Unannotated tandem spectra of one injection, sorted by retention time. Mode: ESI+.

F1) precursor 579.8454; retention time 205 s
m 8 to 33%	155.0989; 254.1440; 307.0903; 569.3540; 571.3235; 577.3494
s over 33%	89.0596; 133.0869; 177.1120; 209.0811; 221.1382; 568.8572; 571.8400; 579.8430

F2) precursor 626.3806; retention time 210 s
w up to 8%	541.0189; 622.0289; 623.8732; 624.3007
m 8 to 33%	89.0592; 133.0852; 177.1142; 184.0722; 199.1250; 221.1393; 243.1532; 265.1642; 624.0349
s over 33%	623.0340

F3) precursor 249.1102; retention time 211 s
m 8 to 33%	107.0897; 120.0297; 139.0740; 154.0636; 165.0930; 169.1236; 171.0774; 187.0782; 191.1035; 202.1104; 235.0228; 236.1206; 247.0780
s over 33%	249.1125

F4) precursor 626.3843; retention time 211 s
w up to 8%	151.0384; 167.0684; 184.0739; 245.9351; 265.1632; 269.9401; 541.0056; 622.0273; 624.2986
m 8 to 33%	89.0598; 133.0868; 177.1119; 624.0317
s over 33%	623.0339

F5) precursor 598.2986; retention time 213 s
w up to 8%	86.0969; 87.0454; 124.9997; 185.0773; 265.1523; 351.2075; 581.2830; 594.3177; 595.2747; 596.3486; 596.3948
m 8 to 33%	595.3610
s over 33%	184.0742; 598.2991

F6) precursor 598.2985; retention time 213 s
w up to 8%	89.0590; 125.0004; 133.0865; 167.0686; 177.1171; 283.1738; 428.2039; 595.2378; 595.2725; 596.3588
m 8 to 33%	185.0763; 595.3522
s over 33%	184.0741; 598.2980

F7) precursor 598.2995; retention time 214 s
w up to 8%	86.0958; 125.0015; 133.0837; 155.1019; 167.0703; 185.0776; 209.0806; 221.1381; 595.2361; 595.2773; 596.3580
m 8 to 33%	595.3565
s over 33%	184.0733; 598.2985

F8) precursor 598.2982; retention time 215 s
w up to 8%	125.0013; 181.0544; 185.0726; 299.1115; 441.1509; 595.2195; 595.2670; 595.3010; 596.2800; 596.3237; 596.3494
m 8 to 33%	595.3521
s over 33%	184.0735; 598.2997

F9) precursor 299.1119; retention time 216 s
w up to 8%	85.0296; 97.0990; 99.0460; 137.1000; 155.1053; 187.0904; 207.1008; 237.1506; 245.1515; 281.1782
m 8 to 33%	263.1663; 279.2008; 297.1711
s over 33%	299.1106

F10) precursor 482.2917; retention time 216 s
m 8 to 33%	87.0429; 102.0686; 124.0799; 144.0786; 146.0908; 155.1027; 199.1270; 232.1335
s over 33%	89.0601; 133.0845; 166.0906; 177.1121; 188.1032; 479.2628

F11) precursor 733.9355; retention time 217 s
m 8 to 33%	133.0850; 159.1111; 177.1111; 221.1402; 349.2021; 352.2162; 393.2274; 407.1999; 419.2409; 425.2390; 731.9750
s over 33%	351.2139; 731.4601; 733.9354

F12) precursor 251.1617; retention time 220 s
w up to 8%	107.0847; 119.0856; 123.0820; 133.1036; 151.1089; 159.1168; 173.1006; 190.0955; 194.1297; 202.0864; 203.1310; 235.1389; 239.1591
s over 33%	251.1644

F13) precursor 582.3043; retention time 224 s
w up to 8%	125.0580; 133.0857; 149.0959; 185.0757; 337.2105; 463.2759; 580.2532; 580.3611
m 8 to 33%	89.0589; 579.3104; 579.3557; 580.3273
s over 33%	184.0738; 582.3053

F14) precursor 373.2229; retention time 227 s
m 8 to 33%	83.0838; 111.0799; 125.0929; 131.0853; 143.1080; 153.0909; 155.1068; 291.1947; 309.2113; 337.2057; 355.2108; 371.1783; 371.1953
s over 33%	373.2201

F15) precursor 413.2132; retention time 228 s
m 8 to 33%	93.0698; 99.0435; 123.0804; 125.0943; 131.0884; 161.0967; 169.0980; 173.1304; 181.1243; 377.2310; 379.2540; 393.2683; 411.2057
s over 33%	413.2166

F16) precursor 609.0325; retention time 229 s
m 8 to 33%	80.0526; 87.0438; 124.0793; 146.0942; 155.0976; 184.0740; 188.1209; 607.3578
s over 33%	89.0571; 133.0878; 177.1134; 221.1342; 243.1521; 607.3123

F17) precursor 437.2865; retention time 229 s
w up to 8%	107.0846; 155.1017; 157.0957; 163.1103; 229.1383; 309.1156; 377.2292; 417.2185; 417.2586; 419.2690; 421.2274; 434.2611
s over 33%	435.2675; 437.2863

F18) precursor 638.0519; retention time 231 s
m 8 to 33%	155.1003; 391.2171; 634.7289; 636.2137; 636.3835
s over 33%	89.0606; 133.0871; 177.1142; 184.0743; 221.1391; 243.1524; 265.1624; 635.3717; 636.3118

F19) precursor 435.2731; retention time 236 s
w up to 8%	125.0961; 213.1112; 319.1539; 320.1551; 377.1881; 377.2257; 383.2052; 417.2550
m 8 to 33%	227.1283; 245.1387; 401.2148; 433.2284; 433.2566
s over 33%	435.2694

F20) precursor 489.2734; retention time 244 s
s over 33%	165.0914; 207.1329; 209.1110; 221.1347; 227.1292; 265.1440; 283.1545; 301.1650; 335.1834; 435.2423; 471.2605; 487.2233; 487.2709; 487.3110

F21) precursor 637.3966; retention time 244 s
m 8 to 33%	87.0425; 89.0590; 102.0643; 133.0859; 146.0958; 177.1113; 188.1053; 199.1308; 221.1391; 265.1577; 339.2106; 601.3627; 634.3590
s over 33%	635.3711

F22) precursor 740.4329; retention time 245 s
w up to 8%	125.0000; 185.0720; 200.0916; 289.1523; 345.1534; 481.2381; 516.2991; 569.2986; 595.3145; 679.4137
m 8 to 33%	737.4283; 738.4268
s over 33%	184.0745; 740.4343

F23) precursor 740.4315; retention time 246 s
w up to 8%	117.0350; 181.0459; 185.0742; 249.1492; 350.2022; 365.1895; 407.2290; 415.2321; 419.2403; 423.1949; 542.1387; 737.4034
s over 33%	184.0743; 740.4413

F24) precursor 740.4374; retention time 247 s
w up to 8%	181.0488; 184.0446; 185.0760; 381.2165; 433.2332; 433.2676; 451.2649; 471.1939; 722.4290; 737.4722; 738.4741
m 8 to 33%	738.4153
s over 33%	184.0736; 740.4337

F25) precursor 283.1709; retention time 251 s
w up to 8%	135.0722; 197.0729; 197.1290; 207.0600; 238.1062; 245.1346
m 8 to 33%	108.0495; 171.1003; 182.1125; 189.1294; 245.0709; 263.1617; 265.1782
s over 33%	107.0487

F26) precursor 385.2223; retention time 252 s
m 8 to 33%	95.0846; 97.0656; 99.0433; 126.1007; 147.1163; 183.1049; 197.0838; 209.1556; 213.1217; 227.1311; 349.2437; 350.2065; 367.2034
s over 33%	385.2249

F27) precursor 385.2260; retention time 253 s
m 8 to 33%	97.1026; 107.0871; 109.1038; 125.0974; 133.1057; 135.0785; 153.0911; 189.1111; 193.1198; 197.1185; 207.1407; 367.2126
s over 33%	99.0452; 385.2289

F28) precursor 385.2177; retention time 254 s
m 8 to 33%	83.0861; 99.0428; 125.0989; 131.0862; 135.0824; 147.1170; 151.1143; 153.0894; 159.0893; 227.1265; 289.1899; 367.2087; 383.2387
s over 33%	385.2226

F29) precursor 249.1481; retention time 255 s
w up to 8%	93.9994; 121.0599; 139.0062; 172.0365; 178.0886; 191.0859; 193.0751; 212.0862
m 8 to 33%	111.9828; 135.1092; 173.0966; 186.0989; 239.1375
s over 33%	249.1468

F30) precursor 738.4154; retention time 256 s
w up to 8%	245.1196; 305.1781; 351.2170; 411.2385; 465.2512; 481.2699
m 8 to 33%	207.0998; 734.4301; 734.9377; 735.3821; 735.4338; 736.4501
s over 33%	184.0740; 738.4158

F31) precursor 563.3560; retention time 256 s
w up to 8%	89.0577; 237.1662; 245.1429; 307.1915; 361.2016; 445.2488; 463.2627; 489.3364; 545.2937; 560.3199
m 8 to 33%	141.0919; 387.2390
s over 33%	561.3408; 563.3511

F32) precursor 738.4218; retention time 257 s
w up to 8%	133.0869; 199.1325; 249.1505; 347.1829; 351.2131; 409.2253; 431.1555; 734.9299
m 8 to 33%	175.1125; 719.4091; 735.4370; 736.4045
s over 33%	184.0734; 738.4138

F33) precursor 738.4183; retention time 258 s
w up to 8%	132.1053; 137.0615; 193.0783; 407.2398; 412.2459; 538.3559; 735.4747
m 8 to 33%	133.0880; 251.1281; 355.1493; 735.4207; 736.4108
s over 33%	184.0737; 738.4163

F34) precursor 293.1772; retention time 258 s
s over 33%	96.0532; 99.0816; 109.1046; 121.1009; 123.0424; 153.0879; 175.1096; 179.1050; 183.1006; 211.0727; 237.1311; 275.1601; 277.1442; 277.2151

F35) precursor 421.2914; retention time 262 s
m 8 to 33%	80.0573; 123.0814; 125.0942; 133.0998; 153.0555; 155.1084; 167.0694; 233.1116; 245.1340; 402.2642; 403.1950
s over 33%	361.2285; 419.2391; 419.2747

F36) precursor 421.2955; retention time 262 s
w up to 8%	133.1040; 177.0900; 187.1120; 209.1297; 243.1372; 287.1610; 361.2307; 386.2722; 401.2776
m 8 to 33%	191.1060; 401.2162; 403.2798
s over 33%	419.2419; 421.2925

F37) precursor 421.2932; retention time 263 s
w up to 8%	183.1009; 195.0865; 205.1206; 215.1163; 373.1987
m 8 to 33%	227.1244; 385.2363; 401.2133; 401.2584; 403.2740; 419.2029
s over 33%	419.2416; 419.2717; 421.2930

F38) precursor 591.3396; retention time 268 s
m 8 to 33%	379.2126
s over 33%	89.0609; 125.0989; 133.0840; 184.0764; 227.1239; 245.1367; 387.2380; 403.2293; 415.2313; 555.3221; 573.3257; 589.3029; 589.3290

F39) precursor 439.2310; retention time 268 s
w up to 8%	93.0706; 97.1003; 109.0643; 125.0586; 159.0802; 165.0895; 167.0646; 169.1255; 294.1162; 312.1270; 423.2486
m 8 to 33%	436.2775; 437.2495
s over 33%	439.2308

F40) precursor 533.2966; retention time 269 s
m 8 to 33%	133.0841; 161.0976; 251.1222; 308.1494; 327.1819; 345.1905; 369.2282; 387.2384; 477.2878; 513.2648; 517.3161
s over 33%	419.2427; 515.2800; 531.2994

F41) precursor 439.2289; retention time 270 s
w up to 8%	99.0434; 109.0634; 111.0795; 127.1132; 135.1179; 167.1093; 251.1520; 253.1104; 393.2733; 421.2604; 423.1322
m 8 to 33%	436.2743; 437.2602
s over 33%	439.2322

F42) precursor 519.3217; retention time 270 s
m 8 to 33%	85.0658; 99.0819; 245.1390; 341.1968; 359.2123; 373.2209; 387.2385; 483.2900; 501.3035; 503.3272; 517.2106
s over 33%	517.2855; 517.3101; 519.3273

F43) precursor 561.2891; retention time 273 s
m 8 to 33%	387.1961; 541.3458; 543.3179; 558.3153
s over 33%	115.0748; 133.0868; 213.1128; 227.1295; 373.1809; 401.2171; 525.2703; 525.3019; 543.2755; 559.3185

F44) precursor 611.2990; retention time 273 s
m 8 to 33%	89.0582; 129.0930; 133.0852; 143.1056; 251.1591; 274.1992; 309.1840; 595.3790; 608.3037; 608.3556; 608.4109; 609.6861
s over 33%	609.3206; 611.3046

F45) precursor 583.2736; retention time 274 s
m 8 to 33%	133.0851; 147.1136; 167.1091; 175.1165; 189.1276; 215.1347; 422.2630; 545.2931; 547.3465; 579.3534; 581.3327
s over 33%	580.3526; 581.3622; 583.2731

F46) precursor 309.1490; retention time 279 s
m 8 to 33%	95.0849; 99.0429; 133.0663; 135.0804; 162.0719; 191.1132; 205.1246; 235.0750; 291.1942; 293.2159; 307.1519
s over 33%	147.0384; 307.1889; 309.1512

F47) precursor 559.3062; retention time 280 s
m 8 to 33%	93.0707; 123.0787; 189.1107; 213.1082; 245.1414; 399.2369; 413.2202; 539.3408; 541.3093
s over 33%	125.0970; 133.0868; 227.1311; 279.1987; 557.3077

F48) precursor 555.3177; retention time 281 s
m 8 to 33%	133.0856; 143.1091; 171.1050; 179.1067; 181.1204; 227.1631; 245.1405; 399.2068; 521.3463; 539.3680; 552.3282; 553.2653; 553.3347
s over 33%	555.3133

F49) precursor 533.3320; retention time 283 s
m 8 to 33%	231.1261
s over 33%	125.0953; 129.0915; 184.0744; 217.1374; 227.1252; 245.1410; 345.2220; 373.2228; 387.2338; 515.3202; 517.3198; 518.3242; 531.2963

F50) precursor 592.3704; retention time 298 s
m 8 to 33%	245.1398; 571.3480; 575.3415; 589.3745
s over 33%	133.0852; 171.1021; 189.1129; 227.1272; 369.2295; 387.2402; 401.2150; 415.2369; 557.3380; 589.3940

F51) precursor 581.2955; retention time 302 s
m 8 to 33%	89.0579; 102.0670; 107.0871; 133.0836; 159.1251; 177.1140; 217.1331; 227.1334; 495.2820; 561.3269; 578.3932
s over 33%	578.3320; 579.3406; 581.2948

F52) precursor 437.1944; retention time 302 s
w up to 8%	95.0857; 107.0868; 135.0792; 147.0810; 161.1318; 249.1465
m 8 to 33%	121.0413; 161.0944; 183.1722; 417.2755; 418.2791; 435.2366
s over 33%	435.2791; 437.1980

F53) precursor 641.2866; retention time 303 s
m 8 to 33%	125.0938; 227.0553; 245.0702; 301.0979; 454.1833; 455.2234; 469.2424; 607.3049; 625.3205; 638.3821; 639.3415
s over 33%	227.1293; 453.1779; 641.2866

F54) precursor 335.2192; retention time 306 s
w up to 8%	121.0671; 123.1159; 145.1054; 159.1155; 233.1656; 251.1664; 259.1319; 273.0822; 287.1793; 287.2028; 297.1944; 333.1506
m 8 to 33%	333.2037
s over 33%	335.2219

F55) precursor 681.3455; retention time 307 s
w up to 8%	102.0768; 188.1038; 221.1378; 493.2432; 678.3268
m 8 to 33%	89.0598; 133.0878; 171.1033; 184.0713; 678.4265; 679.3328; 679.3662
s over 33%	679.4590; 681.3471

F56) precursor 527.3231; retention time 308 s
m 8 to 33%	89.0578; 109.0981; 123.0818; 125.0954; 143.1088; 323.1964; 353.2256; 355.2127; 369.2315; 399.2375
s over 33%	227.1298; 385.2233; 525.3205; 527.3273

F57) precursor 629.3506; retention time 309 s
m 8 to 33%	121.0988; 245.1346; 369.2262; 441.2396; 612.3400
s over 33%	89.0594; 133.0844; 177.1165; 227.1268; 387.2401; 469.2407; 611.3432; 626.3158; 627.3368

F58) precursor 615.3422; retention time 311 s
m 8 to 33%	351.2321; 401.2119; 598.3280; 599.3316
s over 33%	89.0582; 133.0843; 177.1093; 227.1288; 409.2245; 427.2321; 579.3180; 597.3251; 612.3414; 613.3392

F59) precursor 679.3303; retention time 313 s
m 8 to 33%	89.0573; 103.0735; 125.0955; 133.0854; 157.1014; 161.0970; 227.1282; 257.1721; 676.3911; 677.0773; 677.3286
s over 33%	184.0750; 677.3975; 679.3286

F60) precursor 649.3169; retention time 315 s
w up to 8%	163.1097; 275.1649; 335.2176; 397.2289; 491.2673
m 8 to 33%	87.0428; 89.0596; 133.0853; 139.0767; 177.1100; 323.1978; 647.3812; 647.7288
s over 33%	649.3186

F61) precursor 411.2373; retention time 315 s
m 8 to 33%	95.0853; 131.0859; 141.0748; 149.1334; 151.1100; 153.0897; 187.1423; 207.1366; 211.0972; 393.2632; 409.2233; 409.2568; 409.3200
s over 33%	411.2354

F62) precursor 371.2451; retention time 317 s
w up to 8%	99.0808; 241.2047; 353.3043; 369.1910
m 8 to 33%	93.0685; 125.0985; 127.1127; 151.0728; 173.1314; 268.2601; 277.2110; 369.2628; 369.3430
s over 33%	371.2460

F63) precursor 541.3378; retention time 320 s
s over 33%	125.0966; 133.0883; 189.1109; 213.1419; 227.1272; 353.2323; 369.2298; 399.2388; 400.2507; 505.3567; 521.3439; 523.3328; 525.3390; 539.2959

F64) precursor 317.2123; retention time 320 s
w up to 8%	95.0855; 121.1004; 149.0944; 159.1159; 163.1124; 189.1287; 229.1566; 245.2231; 253.1908; 299.2033; 315.1906
m 8 to 33%	197.1323; 271.2094
s over 33%	317.2137

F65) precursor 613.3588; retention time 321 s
m 8 to 33%	228.1355; 283.1529; 423.2011; 611.4291; 613.3621
s over 33%	171.1006; 227.1292; 369.2299; 387.2359; 453.2498; 454.2523; 595.3461; 610.3257; 611.3069

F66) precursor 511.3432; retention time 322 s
w up to 8%	107.0842; 128.1121; 183.1018; 187.1473; 197.1374; 258.0896; 356.2853; 367.2056
m 8 to 33%	93.0698; 125.0964; 161.0968; 493.3228; 509.2937
s over 33%	511.3406

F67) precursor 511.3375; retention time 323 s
w up to 8%	81.0668; 143.1062; 151.1120; 155.1032; 178.1601; 183.1038; 193.1615; 209.1195; 497.3698; 508.2740; 509.2686
m 8 to 33%	477.3520; 509.3146
s over 33%	511.3369

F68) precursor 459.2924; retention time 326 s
w up to 8%	125.0596; 125.0961; 149.0961; 159.1165; 177.1269; 203.1798; 235.1274; 283.1599; 427.3069; 441.3339; 457.2553; 457.3029; 457.3637
s over 33%	459.2920

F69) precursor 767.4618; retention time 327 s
w up to 8%	115.0741; 133.0867; 143.1069; 177.1130; 189.1135; 227.1262; 279.1918; 393.2480; 763.5195; 764.4409; 764.4860
m 8 to 33%	579.3466; 765.4474
s over 33%	767.4597

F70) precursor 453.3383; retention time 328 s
m 8 to 33%	105.0323; 109.1029; 169.1052; 190.1210; 199.1724; 211.1398; 218.1192; 271.2078; 313.2169; 437.3039; 451.3067
s over 33%	435.3294; 451.2669; 453.3335

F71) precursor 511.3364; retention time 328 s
w up to 8%	95.0882; 109.0998; 153.0919; 153.1316; 175.1127; 422.2021; 460.3255; 472.3490; 491.3865; 508.3220; 509.2766; 509.3873
m 8 to 33%	509.3232
s over 33%	511.3359

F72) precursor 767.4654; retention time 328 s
w up to 8%	89.0616; 125.0973; 133.0840; 167.1089; 177.1137; 184.0863; 227.2019; 353.2345; 415.2472; 763.4255; 764.4142; 765.3668
m 8 to 33%	765.4393
s over 33%	767.4622

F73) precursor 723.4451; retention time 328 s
m 8 to 33%	133.0856; 175.1155; 177.1127; 205.1264; 227.1308; 399.2387; 551.2990; 709.4382; 720.3720; 720.4285; 721.3709; 721.4420; 721.5064
s over 33%	723.4488

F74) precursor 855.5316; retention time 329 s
w up to 8%	512.3401; 851.4633
m 8 to 33%	89.0602; 133.0876; 171.0983; 199.1759; 227.2001; 511.3287; 851.5774; 852.4639; 852.5639; 853.4672; 853.5056
s over 33%	855.5292

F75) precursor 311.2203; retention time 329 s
w up to 8%	81.0686; 97.1050; 99.0801; 105.0631; 127.1083; 161.1360; 187.1195; 189.1093; 277.1901; 295.2133; 301.1862
m 8 to 33%	275.2061; 294.2173
s over 33%	293.2114

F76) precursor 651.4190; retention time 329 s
m 8 to 33%	89.0593; 101.0580; 125.0991; 133.0838; 166.0891; 184.0788; 199.1715; 337.1869; 491.3081; 492.3293; 648.4136; 649.4333
s over 33%	649.3612; 651.4247

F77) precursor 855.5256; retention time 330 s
m 8 to 33%	183.0996; 253.1476; 290.1835; 337.2123; 435.2321; 449.2390; 509.2664; 511.3340; 743.4328; 851.4699; 852.5119; 853.5083; 853.5663
s over 33%	855.5286

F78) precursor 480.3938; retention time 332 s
w up to 8%	89.0606; 478.3201
m 8 to 33%	133.0844; 139.0511; 168.1013; 200.1075; 337.2784; 351.3159; 459.3029; 477.2808; 477.3193; 478.4115
s over 33%	350.3185; 480.3913

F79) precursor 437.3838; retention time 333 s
w up to 8%	139.0850; 151.0671; 155.1047; 186.1343; 239.1478; 245.1162; 362.2197; 375.2533; 423.3294
m 8 to 33%	157.0980; 435.2462; 435.3123; 435.3645
s over 33%	437.3834

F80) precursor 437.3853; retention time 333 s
w up to 8%	123.0797; 128.0743; 133.0960; 209.1615; 215.1813; 223.1303; 281.2191; 421.2541
m 8 to 33%	157.0965; 435.2409; 435.2757; 435.3135; 435.3604
s over 33%	437.3830

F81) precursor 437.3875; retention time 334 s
w up to 8%	109.0965; 113.0688; 211.1256; 337.1797; 401.2338; 417.2948; 423.3287; 435.2034
m 8 to 33%	158.0987; 435.2748; 435.3189; 435.3779
s over 33%	157.0972; 437.3821

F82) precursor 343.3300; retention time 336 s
w up to 8%	83.0848; 133.0999; 147.1223; 149.1304; 155.0855; 299.2007; 323.1994; 327.3127; 341.2738; 341.2983
m 8 to 33%	283.2828; 326.3040
s over 33%	282.2794; 343.3293

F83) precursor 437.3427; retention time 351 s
s over 33%	81.0720; 85.1013; 113.0711; 119.0831; 133.0825; 147.1154; 149.0942; 149.1335; 161.1333; 213.1603; 261.1819; 435.2591; 435.3013; 435.3349

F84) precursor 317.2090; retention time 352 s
s over 33%	81.0685; 83.0865; 88.0749; 117.0859; 133.1007; 147.0794; 160.0812; 209.1681; 252.1993; 256.2102; 265.9453; 272.1969; 273.2262; 300.1692

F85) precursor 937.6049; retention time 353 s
w up to 8%	227.1281; 307.2697; 308.2681; 325.3190; 639.3700; 839.5670; 898.6007; 933.5720; 934.5201; 934.6565; 935.4789; 935.6611
m 8 to 33%	933.6525
s over 33%	937.6053

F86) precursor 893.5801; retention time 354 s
w up to 8%	307.2606; 308.2608; 325.3216; 595.3223; 681.3767; 779.4752; 795.5472; 889.5069; 889.6188; 890.5299; 890.6314; 891.5600; 891.6388
s over 33%	893.5811

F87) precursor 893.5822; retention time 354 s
w up to 8%	89.0591; 307.2634; 308.2686; 325.3251; 779.4731; 889.4774; 889.5381; 889.6265; 890.5171; 890.6368; 891.4850; 891.5438; 891.6343
s over 33%	893.5807

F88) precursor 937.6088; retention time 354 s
w up to 8%	89.0574; 133.0862; 227.1227; 307.2641; 308.2723; 325.3221; 823.5028; 839.5695; 933.6526; 934.6677; 935.4789; 935.5289; 935.6598
s over 33%	937.6071

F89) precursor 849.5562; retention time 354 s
w up to 8%	117.0916; 177.1249; 184.0732; 307.2661; 308.2676; 325.3255; 551.3004; 751.5147; 845.5086; 845.6017; 846.4791; 846.5380; 846.6054
s over 33%	849.5559

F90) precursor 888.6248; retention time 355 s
w up to 8%	187.1478; 265.1695; 351.2895; 595.3306
m 8 to 33%	89.0581; 133.0856; 308.2675; 325.2749; 325.3156; 779.4908; 885.5557; 886.5519
s over 33%	307.2639; 888.6257

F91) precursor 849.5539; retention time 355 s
w up to 8%	133.0874; 184.0751; 308.2678; 325.3241; 551.3058; 735.4527; 736.4474; 845.5432; 845.6148; 846.5073; 846.5840; 847.4708; 847.5502
s over 33%	849.5555
